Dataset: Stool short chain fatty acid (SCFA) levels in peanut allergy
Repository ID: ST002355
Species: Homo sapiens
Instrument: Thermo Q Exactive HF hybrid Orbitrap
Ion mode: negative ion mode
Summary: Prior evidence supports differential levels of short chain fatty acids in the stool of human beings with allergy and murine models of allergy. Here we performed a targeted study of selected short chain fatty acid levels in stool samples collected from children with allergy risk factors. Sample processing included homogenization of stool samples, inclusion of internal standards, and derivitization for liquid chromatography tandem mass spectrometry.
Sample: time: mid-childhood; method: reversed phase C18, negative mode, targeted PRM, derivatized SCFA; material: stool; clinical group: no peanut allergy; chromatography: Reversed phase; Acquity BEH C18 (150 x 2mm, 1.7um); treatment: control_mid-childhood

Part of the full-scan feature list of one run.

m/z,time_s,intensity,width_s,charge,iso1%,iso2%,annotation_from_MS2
187.073,539,8.0e4,3,-,-,-,
185.058,542,5.5e4,11,-,-,-,
174.030,542,5.0e4,6,-,-,-,
187.073,542,9.0e4,3,-,-,-,
187.073,545,7.5e4,2,-,-,-,
401.122,545,5.2e4,4,-,-,-,
215.129,546,1.5e5,6,-,-,-,
266.115,547,2.6e5,5,-,-,-,
187.073,547,7.3e4,3,-,-,-,
166.025,548,5.3e4,6,-,-,-,
187.073,556,8.8e4,5,-,-,-,
265.121,556,5.4e4,11,-,-,-,
304.105,556,4.8e4,13,-,-,-,
442.149,557,5.6e4,6,-,-,-,
236.115,557,5.3e4,12,-,-,-,
174.030,557,4.8e4,9,-,-,-,
443.096,558,7.4e4,5,-,-,-,
203.939,559,9.8e4,4,-,-,-,
236.104,559,4.0e5,6,-,-,-,
355.128,559,6.0e4,10,-,-,-,
268.106,559,5.7e4,15,-,-,-,
320.127,559,5.7e4,24,-,-,-,
336.122,559,5.5e4,12,-,-,-,
290.126,560,5.3e4,27,-,-,-,
183.004,560,5.0e4,4,-,-,-,
187.073,561,1.0e5,5,-,-,-,
302.137,561,5.0e4,17,-,-,-,
174.030,562,5.9e4,5,-,-,-,
359.141,562,5.6e4,4,-,-,-,
295.131,562,5.0e4,9,-,-,-,
261.156,562,5.7e4,3,-,-,-,
291.166,563,1.6e5,5,-,-,-,
242.176,563,2.0e5,6,-,-,-,
231.181,563,1.4e5,4,-,-,-,
343.128,563,9.8e4,8,-,-,-,
245.160,564,5.7e7,5,1,12,1,
281.137,564,2.0e6,4,1,11,32,
243.148,564,8.8e5,5,-,-,-,
229.165,564,5.5e5,5,1,11,-,
246.158,564,5.4e5,5,1,11,-,
491.329,564,3.0e5,4,1,22,-,
313.148,564,2.7e5,5,-,-,-,
308.156,564,1.6e5,4,-,-,-,
329.193,564,1.3e5,5,-,-,-,
282.128,564,8.1e4,3,-,-,-,
277.187,564,7.8e4,3,-,-,-,
343.137,564,6.9e4,3,-,-,-,
347.086,564,5.1e4,3,-,-,-,
244.154,564,7.2e6,5,-,-,-,
280.131,564,2.4e5,4,-,-,-,
390.083,564,7.7e4,3,-,-,-,
228.159,564,7.6e4,5,-,-,-,
173.056,564,9.5e4,30,-,-,-,
362.149,564,5.2e4,6,-,-,-,
177.066,565,6.5e4,18,-,-,-,
180.052,565,6.4e4,16,-,-,-,
318.132,565,6.1e4,20,-,-,-,
156.077,565,6.1e4,10,-,-,-,
225.063,565,5.9e4,26,-,-,-,
260.090,565,5.5e4,21,-,-,-,
231.063,565,5.4e4,5,-,-,-,
324.133,565,5.3e4,8,-,-,-,
347.138,565,5.3e4,10,-,-,-,
360.143,565,4.8e4,6,-,-,-,
242.142,565,1.2e5,6,-,-,-,
165.030,566,7.1e4,12,-,-,-,
229.050,566,6.9e4,94,-,-,-,
302.137,566,6.9e4,4,-,-,-,
185.058,566,6.8e4,4,-,-,-,
369.143,566,6.5e4,38,-,-,-,
317.137,566,6.4e4,17,-,-,-,
254.090,566,6.1e4,20,-,-,-,
266.079,566,6.1e4,6,-,-,-,
331.116,566,5.7e4,26,-,-,-,
298.142,566,5.7e4,14,-,-,-,
344.148,566,5.6e4,12,-,-,-,
282.100,566,5.4e4,34,-,-,-,
245.068,566,5.4e4,6,-,-,-,
200.082,566,5.4e4,13,-,-,-,
251.069,566,5.3e4,13,-,-,-,
269.090,566,5.1e4,15,-,-,-,
170.056,566,2.8e5,21,-,-,-,
239.105,566,2.3e5,18,-,-,-,
187.073,566,1.6e5,7,-,-,-,
157.061,566,1.3e5,43,-,-,-,
233.115,566,9.0e4,7,-,-,-,
156.041,566,8.3e4,24,-,-,-,
333.122,566,7.8e4,16,-,-,-,
215.076,566,7.7e4,11,-,-,-,
242.079,566,7.6e4,18,-,-,-,
174.049,566,7.5e4,7,-,-,-,
276.100,566,7.5e4,18,-,-,-,
241.073,566,7.5e4,19,-,-,-,
228.052,566,7.5e4,13,-,-,-,
317.100,566,7.5e4,11,-,-,-,
322.106,566,7.5e4,14,-,-,-,
150.030,566,7.4e4,10,-,-,-,
341.148,566,7.3e4,10,-,-,-,
293.116,566,7.3e4,20,-,-,-,
350.148,566,7.3e4,7,-,-,-,
237.063,566,7.2e4,13,-,-,-,
174.030,566,7.0e4,15,-,-,-,
259.084,566,6.8e4,3,-,-,-,
366.143,566,6.7e4,20,-,-,-,
227.057,566,6.6e4,8,-,-,-,
304.117,566,6.6e4,15,-,-,-,
159.056,566,6.6e4,9,-,-,-,
209.058,566,6.6e4,14,-,-,-,
300.110,566,6.5e4,7,-,-,-,
304.105,566,6.5e4,16,-,-,-,
293.101,566,6.4e4,12,-,-,-,
284.115,566,6.4e4,16,-,-,-,
202.081,566,6.4e4,10,-,-,-,
322.142,566,6.3e4,5,-,-,-,
166.025,566,6.2e4,10,-,-,-,
264.074,566,6.1e4,9,-,-,-,
186.051,566,6.1e4,8,-,-,-,
153.049,566,6.0e4,8,-,-,-,
354.132,566,6.0e4,15,-,-,-,
356.148,566,6.0e4,4,-,-,-,
363.133,566,5.9e4,11,-,-,-,
233.087,566,5.9e4,11,-,-,-,
378.144,566,5.9e4,8,-,-,-,
261.074,566,5.8e4,8,-,-,-,
281.079,566,5.7e4,16,-,-,-,
290.116,566,5.7e4,14,-,-,-,
182.093,566,5.6e4,5,-,-,-,
322.117,566,5.5e4,11,-,-,-,
254.068,566,5.5e4,10,-,-,-,
352.128,566,5.4e4,3,-,-,-,
281.090,566,5.3e4,4,-,-,-,
381.143,566,5.3e4,5,-,-,-,
318.121,566,5.3e4,22,-,-,-,
180.088,566,4.9e4,5,-,-,-,
185.056,566,8.0e4,24,-,-,-,
263.115,566,4.9e4,3,-,-,-,
236.104,568,4.6e5,5,1,15,-,
203.939,570,6.2e4,5,-,-,-,
210.052,571,5.0e4,8,-,-,-,
187.073,571,9.9e4,5,-,-,-,
331.080,572,1.1e5,5,-,-,-,
203.939,573,4.8e4,3,-,-,-,
266.105,574,6.8e4,18,-,-,-,
333.132,574,5.7e4,11,-,-,-,
225.107,575,4.8e4,8,-,-,-,
295.131,575,5.4e4,6,-,-,-,
265.148,576,7.8e4,24,-,-,-,
346.127,576,5.7e4,21,-,-,-,
427.101,576,5.5e4,5,-,-,-,
216.078,576,4.9e4,6,-,-,-,
163.025,576,4.8e4,11,-,-,-,
229.109,576,4.8e4,7,-,-,-,
233.115,576,4.8e4,10,-,-,-,
156.040,576,8.5e4,4,-,-,-,
237.063,576,6.8e4,4,-,-,-,
378.144,576,6.4e4,9,-,-,-,
252.074,576,5.7e4,4,-,-,-,
150.030,576,5.3e4,4,-,-,-,
245.068,576,5.1e4,5,-,-,-,
209.083,576,5.0e4,13,-,-,-,
300.099,576,7.5e4,5,-,-,-,
184.028,576,6.5e4,73,-,-,-,
202.081,576,5.0e4,18,-,-,-,
187.073,577,1.3e5,8,-,-,-,
203.938,577,6.3e4,5,-,-,-,
156.040,578,8.8e4,5,-,-,-,
324.140,578,6.1e4,5,-,-,-,
211.039,578,5.7e4,38,-,-,-,
263.115,578,4.8e4,14,-,-,-,
337.100,579,7.3e4,4,-,-,-,
233.155,579,5.6e4,12,-,-,-,
239.123,579,6.2e7,5,1,12,-,
275.100,579,2.0e6,5,1,10,33,
223.128,579,6.2e5,5,1,12,-,
240.120,579,5.6e5,5,1,8,-,
479.253,579,4.0e5,3,1,24,-,
307.110,579,2.7e5,5,-,-,-,
285.128,579,1.8e5,5,1,24,-,
225.143,579,1.5e5,5,-,-,-,
302.119,579,1.4e5,3,-,-,-,
384.046,579,8.7e4,4,-,-,-,
337.090,579,7.7e4,4,-,-,-,
277.009,579,7.2e4,31,-,-,-,
184.915,579,6.1e4,17,-,-,-,
353.103,579,6.0e4,3,-,-,-,
341.048,579,5.9e4,4,-,-,-,
310.931,579,5.8e4,8,-,-,-,
225.897,579,5.7e4,16,-,-,-,
323.155,580,1.1e5,5,-,-,-,
238.116,580,2.2e5,6,-,-,-,
174.030,580,6.2e4,6,-,-,-,
209.083,580,6.1e4,5,-,-,-,
177.066,581,4.9e4,3,-,-,-,
209.058,581,4.9e4,3,-,-,-,
236.104,581,6.2e5,6,1,10,-,C11H14N3O3-
275.011,581,1.4e5,18,-,-,-,
311.101,582,5.2e4,14,-,-,-,
233.155,582,5.0e4,11,-,-,-,
203.938,583,5.4e4,4,-,-,-,
346.127,585,5.1e4,7,-,-,-,
187.073,585,1.3e5,7,-,-,-,
150.030,585,6.6e4,5,-,-,-,
341.148,585,5.3e4,12,-,-,-,
159.040,585,5.2e4,14,-,-,-,
259.084,585,5.1e4,9,-,-,-,
182.093,585,5.1e4,30,-,-,-,
156.077,585,5.0e4,9,-,-,-,
229.120,585,4.9e4,5,-,-,-,
163.098,586,5.2e4,3,-,-,-,
203.939,587,6.3e4,5,-,-,-,
187.073,590,1.2e5,3,-,-,-,
259.084,590,5.2e4,3,-,-,-,
177.066,591,4.8e4,11,-,-,-,
266.080,592,6.2e4,22,-,-,-,
334.117,592,5.5e4,6,-,-,-,
324.133,592,5.0e4,11,-,-,-,
245.068,593,6.8e4,29,-,-,-,
293.101,593,6.8e4,22,-,-,-,
344.148,593,6.5e4,14,-,-,-,
263.079,593,5.9e4,18,-,-,-,
190.038,593,5.6e4,79,-,-,-,
216.078,593,5.4e4,13,-,-,-,
345.132,593,5.3e4,4,-,-,-,
263.115,593,5.2e4,5,-,-,-,
174.030,594,8.3e4,16,-,-,-,
269.090,594,5.8e4,8,-,-,-,
318.121,594,5.0e4,4,-,-,-,
381.143,594,4.9e4,9,-,-,-,
153.049,594,4.8e4,14,-,-,-,
227.057,594,5.1e4,14,-,-,-,
199.083,594,5.0e4,15,-,-,-,
163.025,594,4.8e4,4,-,-,-,
261.074,594,4.8e4,19,-,-,-,
187.073,594,1.5e5,5,-,-,-,
322.142,594,5.8e4,23,-,-,-,
274.131,594,5.2e4,3,-,-,-,
292.132,594,5.2e4,8,-,-,-,
281.127,594,5.1e4,17,-,-,-,
202.039,595,6.5e4,68,-,-,-,
227.079,596,8.2e4,17,-,-,-,
255.110,596,6.0e4,33,-,-,-,
363.133,596,6.0e4,22,-,-,-,
337.153,596,5.6e4,16,-,-,-,
343.127,596,5.5e4,30,-,-,-,
321.132,596,5.5e4,20,-,-,-,
259.131,596,5.3e4,21,-,-,-,
310.117,596,5.1e4,9,-,-,-,
233.087,597,6.1e4,10,-,-,-,
350.148,597,5.3e4,3,-,-,-,
175.051,597,4.9e4,12,-,-,-,
254.069,597,5.9e4,25,-,-,-,
163.025,597,5.6e4,10,-,-,-,
198.067,597,5.6e4,16,-,-,-,
311.101,597,5.3e4,3,-,-,-,
174.086,597,5.0e4,2,-,-,-,
172.072,598,5.1e4,17,-,-,-,
281.079,598,5.0e4,5,-,-,-,
202.081,598,4.9e4,3,-,-,-,
171.980,598,5.7e4,4,-,-,-,
184.915,598,5.6e4,22,-,-,-,
170.035,598,5.7e4,11,-,-,-,
229.109,598,5.6e4,26,-,-,-,
313.142,598,4.8e4,4,-,-,-,
187.073,599,1.3e5,2,-,-,-,
270.089,600,3.5e5,5,-,-,-,
318.121,602,5.1e4,5,-,-,-,
262.085,603,5.9e4,15,-,-,-,
282.100,603,5.7e4,8,-,-,-,
281.090,603,5.4e4,2,-,-,-,
216.078,603,5.1e4,12,-,-,-,
175.081,603,5.0e4,3,-,-,-,
311.101,603,4.9e4,1,-,-,-,
322.117,604,6.7e4,46,-,-,-,
160.087,604,6.1e4,14,-,-,-,
198.067,604,5.6e4,7,-,-,-,
324.133,604,5.6e4,15,-,-,-,
263.115,604,5.6e4,6,-,-,-,
205.092,604,5.5e4,17,-,-,-,
319.106,604,5.4e4,4,-,-,-,
177.066,604,5.0e4,7,-,-,-,
161.011,604,5.5e4,5,-,-,-,
180.052,604,5.2e4,5,-,-,-,
170.035,605,5.1e4,6,-,-,-,
182.093,605,4.9e4,6,-,-,-,
170.056,606,2.7e5,15,-,-,-,
186.051,606,6.7e4,65,-,-,-,
349.117,606,5.8e4,7,-,-,-,
174.030,606,5.5e4,3,-,-,-,
264.074,606,5.3e4,30,-,-,-,
172.072,606,4.9e4,8,-,-,-,
159.978,607,4.8e4,6,-,-,-,
231.063,607,5.7e4,8,-,-,-,
229.092,607,5.5e4,3,-,-,-,
381.143,608,4.8e4,6,-,-,-,
317.101,608,6.8e4,40,-,-,-,
153.049,608,6.1e4,8,-,-,-,
363.133,608,5.1e4,4,-,-,-,
229.120,609,4.8e4,7,-,-,-,
163.098,609,5.2e4,2,-,-,-,
254.090,609,6.6e4,23,-,-,-,
357.143,610,5.4e4,10,-,-,-,
315.133,610,5.3e4,11,-,-,-,
237.063,611,7.1e4,69,-,-,-,
268.105,611,6.9e4,28,-,-,-,
242.116,611,5.0e4,11,-,-,-,
159.040,612,6.0e4,32,-,-,-,
367.127,612,5.8e4,4,-,-,-,
185.066,612,5.5e4,11,-,-,-,
189.060,612,5.3e4,10,-,-,-,
252.074,612,5.3e4,40,-,-,-,
356.148,612,5.0e4,7,-,-,-,
254.069,612,5.9e4,8,-,-,-,
198.052,613,7.0e4,68,-,-,-,
265.106,613,6.5e4,28,-,-,-,
345.132,613,6.1e4,5,-,-,-,
292.132,613,5.8e4,24,-,-,-,
279.121,613,5.6e4,6,-,-,-,
151.025,613,4.9e4,8,-,-,-,
227.057,613,4.8e4,7,-,-,-,
161.056,613,4.8e4,14,-,-,-,
180.052,613,5.7e4,13,-,-,-,
161.065,613,5.3e4,12,-,-,-,
174.030,614,8.2e4,8,-,-,-,
322.142,614,7.1e4,46,-,-,-,
266.080,614,7.0e4,11,-,-,-,
244.103,614,6.0e4,8,-,-,-,
184.028,614,5.9e4,32,-,-,-,
360.133,614,5.5e4,3,-,-,-,
231.063,614,5.5e4,9,-,-,-,
334.117,614,5.3e4,4,-,-,-,
261.074,614,5.1e4,5,-,-,-,
210.052,615,6.7e4,28,-,-,-,
165.049,616,1.6e5,7,-,-,-,
174.030,616,7.9e4,5,-,-,-,
175.051,616,5.3e4,10,-,-,-,
263.115,616,4.9e4,6,-,-,-,
264.992,616,1.0e5,13,-,-,-,
160.087,618,5.2e4,9,-,-,-,
263.079,618,5.6e4,16,-,-,-,
259.084,619,5.8e4,27,-,-,-,
170.035,619,5.4e4,12,-,-,-,
166.025,619,4.9e4,3,-,-,-,
212.983,619,4.8e4,8,-,-,-,
228.052,619,7.6e4,37,-,-,-,
185.057,619,7.6e4,26,-,-,-,
179.046,619,7.6e4,63,-,-,-,
345.132,619,7.4e4,12,-,-,-,
216.078,619,7.2e4,34,-,-,-,
254.069,619,6.9e4,14,-,-,-,
329.137,619,6.6e4,48,-,-,-,
300.110,619,6.5e4,34,-,-,-,
199.083,619,6.4e4,8,-,-,-,
163.098,619,6.0e4,10,-,-,-,
367.127,619,5.9e4,7,-,-,-,
242.116,619,5.8e4,5,-,-,-,
380.159,619,5.8e4,3,-,-,-,
340.153,619,5.7e4,7,-,-,-,
156.077,619,5.6e4,27,-,-,-,
256.103,619,5.3e4,8,-,-,-,
323.101,619,5.2e4,4,-,-,-,
290.101,619,4.9e4,4,-,-,-,
262.131,619,4.8e4,4,-,-,-,
363.133,620,5.3e4,14,-,-,-,
174.030,622,6.3e4,1,-,-,-,
364.128,622,5.1e4,8,-,-,-,
315.133,622,4.9e4,3,-,-,-,
174.030,622,8.0e4,5,-,-,-,
346.127,622,6.4e4,33,-,-,-,
205.092,622,6.4e4,36,-,-,-,
185.065,622,6.1e4,27,-,-,-,
281.079,622,6.1e4,12,-,-,-,
150.030,622,6.1e4,3,-,-,-,
358.127,622,5.8e4,11,-,-,-,
263.126,622,5.6e4,6,-,-,-,
254.090,622,5.6e4,13,-,-,-,
211.039,622,5.4e4,26,-,-,-,
161.065,622,5.4e4,8,-,-,-,
356.148,622,5.1e4,6,-,-,-,
189.041,622,2.1e5,68,-,-,-,
156.041,622,1.1e5,50,-,-,-,
266.080,622,8.7e4,22,-,-,-,
326.101,622,7.5e4,18,-,-,-,
311.101,622,6.9e4,16,-,-,-,
263.115,622,6.8e4,6,-,-,-,
281.090,622,6.5e4,7,-,-,-,
163.025,622,6.2e4,3,-,-,-,
227.057,622,6.2e4,7,-,-,-,
268.106,622,6.2e4,17,-,-,-,
360.143,622,5.9e4,5,-,-,-,
319.106,622,5.5e4,15,-,-,-,
334.117,622,5.5e4,5,-,-,-,
242.116,622,5.4e4,2,-,-,-,
350.137,622,5.4e4,4,-,-,-,
303.111,622,5.3e4,4,-,-,-,
165.030,622,5.2e4,43,-,-,-,
259.084,622,5.2e4,5,-,-,-,
167.093,622,5.2e4,8,-,-,-,
376.164,622,5.1e4,3,-,-,-,
161.056,622,5.0e4,8,-,-,-,
216.965,624,5.3e5,4,-,-,-,
